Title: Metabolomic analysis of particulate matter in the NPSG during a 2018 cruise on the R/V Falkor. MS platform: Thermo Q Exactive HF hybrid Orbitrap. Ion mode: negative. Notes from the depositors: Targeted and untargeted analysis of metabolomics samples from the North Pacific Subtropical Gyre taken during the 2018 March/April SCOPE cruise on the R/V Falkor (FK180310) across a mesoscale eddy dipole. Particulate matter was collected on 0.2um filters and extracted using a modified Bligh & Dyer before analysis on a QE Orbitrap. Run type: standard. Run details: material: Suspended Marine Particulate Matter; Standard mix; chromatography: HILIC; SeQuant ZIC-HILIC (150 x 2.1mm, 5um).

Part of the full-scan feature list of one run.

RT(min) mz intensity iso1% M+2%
19.49 76.969 1.0e5 - -
19.52 60.870 5.9e5 - -
19.52 94.963 8.7e4 - -
19.54 162.066 4.9e5 - -
19.54 146.072 2.9e5 - -
19.54 61.027 2.8e5 - -
19.54 178.062 2.1e5 - -
19.54 134.071 2.1e5 - -
19.54 67.029 1.7e5 - -
19.54 108.039 1.6e5 - -
19.55 171.067 7.1e5 - -
19.55 130.040 7.0e5 - -
19.55 157.051 5.9e5 - -
19.55 121.040 5.5e5 - -
19.55 187.062 3.8e5 - -
19.55 202.073 3.6e5 - -
19.55 119.024 3.6e5 - -
19.55 186.078 3.6e5 - -
19.55 160.051 3.6e5 - -
19.55 147.067 3.6e5 - -
19.55 146.035 3.2e5 - -
19.55 173.046 3.0e5 - -
19.55 172.062 2.7e5 - -
19.55 116.024 2.5e5 - -
19.55 190.073 2.4e5 - -
19.55 173.083 2.4e5 - -
19.55 210.078 1.9e5 - -
19.55 133.059 1.6e5 - -
19.55 203.057 1.2e5 - -
19.57 133.051 7.0e5 - -
19.57 107.043 4.8e5 - -
19.57 133.040 3.6e5 - -
19.57 150.030 2.9e5 - -
19.57 183.067 2.2e5 - -
19.57 199.062 1.9e5 - -
19.57 99.044 1.2e5 - -
19.58 244.925 1.3e5 - -
19.60 186.933 2.5e5 - -
19.61 227.271 1.8e5 - -
19.61 85.028 1.4e5 - -
19.61 146.024 1.2e5 - -
19.61 165.041 8.5e4 - -
19.64 139.937 1.0e5 - -
19.66 134.981 6.3e5 - -
19.66 60.967 5.5e5 - -
19.66 94.992 1.1e5 - -
19.66 153.030 9.4e4 - -
19.67 60.979 1.7e5 - -
19.67 76.003 1.7e5 - -
19.67 92.049 8.5e4 - -
19.67 176.082 8.0e4 - -
19.69 96.959 7.2e5 - -
19.69 61.009 1.7e5 - -
19.71 60.974 1.5e5 - -
19.71 117.003 1.1e5 - -
19.72 61.017 6.3e5 - -
19.72 257.922 1.5e5 - -
19.72 114.985 8.0e4 - -
19.74 60.870 5.9e5 - -
19.74 61.003 3.9e5 - -
19.74 158.008 1.2e5 - -
19.74 217.073 9.4e4 - -
19.77 184.937 5.5e5 - -
19.77 171.138 1.1e5 - -
19.78 227.267 1.9e5 - -
19.78 322.919 1.4e5 - -
19.78 61.010 1.3e5 - -
19.80 90.009 6.3e5 - -
19.80 119.024 5.1e5 - -
19.80 144.056 3.8e5 - -
19.80 133.040 3.5e5 - -
19.80 172.062 3.2e5 - -
19.80 135.055 3.0e5 - -
19.80 89.013 2.7e5 - -
19.80 184.062 2.6e5 - -
19.80 228.089 2.3e5 - -
19.80 96.056 1.9e5 - -
19.80 176.046 1.8e5 - -
19.80 158.035 1.8e5 - -
19.80 165.078 1.7e5 - -
19.80 174.078 1.7e5 - -
19.80 203.093 1.6e5 - -
19.80 137.046 1.5e5 - -
19.80 200.094 1.4e5 - -
19.80 204.089 1.4e5 - -
19.80 117.045 1.3e5 - -
19.80 196.062 1.3e5 - -
19.80 159.031 1.3e5 - -
19.80 119.061 1.2e5 - -
19.80 164.082 1.2e5 - -
19.81 89.023 1.1e5 - -
19.81 85.028 1.0e5 - -
19.83 149.046 5.0e5 - -
19.83 93.008 4.9e5 - -
19.83 201.078 3.3e5 - -
19.83 138.030 2.3e5 - -
19.83 161.082 2.0e5 - -
19.83 174.067 1.9e5 - -
19.83 98.035 1.8e5 - -
19.83 110.024 1.7e5 - -
19.83 101.023 1.5e5 - -
19.83 135.019 1.4e5 - -
19.83 241.084 1.3e5 - -
19.83 156.056 1.3e5 - -
19.83 213.089 1.2e5 - -
19.83 199.062 1.1e5 - -
19.83 230.967 1.0e5 - -
19.83 117.003 8.3e4 - -
19.84 60.016 1.3e5 - -
19.86 200.912 1.1e5 - -
19.87 108.056 1.6e5 - -
19.87 135.982 1.1e5 - -
19.89 240.946 1.0e5 - -
19.90 238.949 3.0e5 - -
19.90 304.921 1.2e5 - -
19.90 255.100 8.9e4 - -
19.92 107.024 6.9e5 - -
19.92 65.997 6.9e5 - -
19.92 108.019 6.7e5 - -
19.92 98.024 6.3e5 - -
19.92 82.040 5.7e5 - -
19.92 125.035 5.1e5 - -
19.92 86.024 4.9e5 - -
19.92 69.008 3.9e5 - -
19.92 177.078 3.5e5 - -
19.92 67.029 3.2e5 - -
19.92 96.008 3.0e5 - -
19.92 114.019 2.4e5 - -
19.92 76.003 2.4e5 - -
19.92 84.019 2.1e5 - -
19.92 188.057 2.0e5 - -
19.92 72.992 2.0e5 - -
19.92 115.014 1.7e5 - -
19.92 94.004 1.7e5 - -
19.92 61.009 1.6e5 - -
19.92 257.922 1.4e5 - -
19.92 160.062 1.2e5 - -
19.92 158.046 1.2e5 - -
19.95 183.067 1.5e5 - -
19.95 215.093 1.0e5 - -
19.97 80.011 2.7e5 - -
19.98 277.918 1.4e5 - -
20.00 158.035 8.6e4 - -
20.01 60.983 6.0e5 - -
20.01 141.965 1.7e5 - -
20.01 143.071 1.5e5 - -
20.01 166.957 1.3e5 - -
20.03 148.961 4.7e5 - -
20.03 198.956 1.9e5 - -
20.03 171.138 1.6e5 - -
20.03 147.030 9.1e4 - -
20.04 227.270 1.9e5 - -
20.04 114.985 9.0e4 - -
20.06 61.027 2.8e5 - -
20.06 60.957 2.2e5 - -
20.06 173.977 1.2e5 - -
20.06 133.059 1.2e5 - -
20.07 156.942 3.4e5 - -
20.07 185.082 1.6e5 - -
20.07 126.030 1.1e5 - -
20.09 61.002 3.6e5 - -
20.09 249.970 1.2e5 - -
20.09 127.039 1.2e5 - -
20.10 172.976 4.4e5 - -
20.10 157.015 1.4e5 - -
20.12 60.967 5.1e5 - -
20.12 180.958 4.6e5 - -
20.12 204.089 1.2e5 - -
20.15 174.974 1.5e5 - -
20.15 112.039 1.3e5 - -
20.15 135.067 1.2e5 - -
20.15 92.032 1.1e5 - -
20.15 258.921 1.0e5 - -
20.15 158.046 1.0e5 - -
20.16 304.921 1.6e5 - -
20.16 89.023 1.2e5 - -
20.18 99.019 3.1e5 - -
20.18 60.957 3.1e5 - -
20.18 215.074 1.8e5 - -
20.18 159.030 1.6e5 - -
20.18 116.933 1.4e5 - -
20.18 146.024 1.3e5 - -
20.18 160.062 1.3e5 - -
20.18 141.030 1.2e5 - -
20.19 61.009 1.8e5 - -
20.19 60.980 1.3e5 - -
20.19 154.061 1.1e5 - -
20.19 199.062 1.1e5 - -
20.21 322.919 1.6e5 - -
20.21 176.057 1.0e5 - -
20.21 149.994 8.1e4 - -
20.23 246.930 2.0e5 - -
20.23 84.019 1.6e5 - -
20.23 179.057 1.1e5 - -
20.24 173.977 1.3e5 - -
20.26 60.967 4.1e5 - -
20.26 248.922 1.9e5 - -
20.26 171.138 1.2e5 - -
20.26 206.952 1.0e5 - -
20.32 116.928 4.5e5 - -
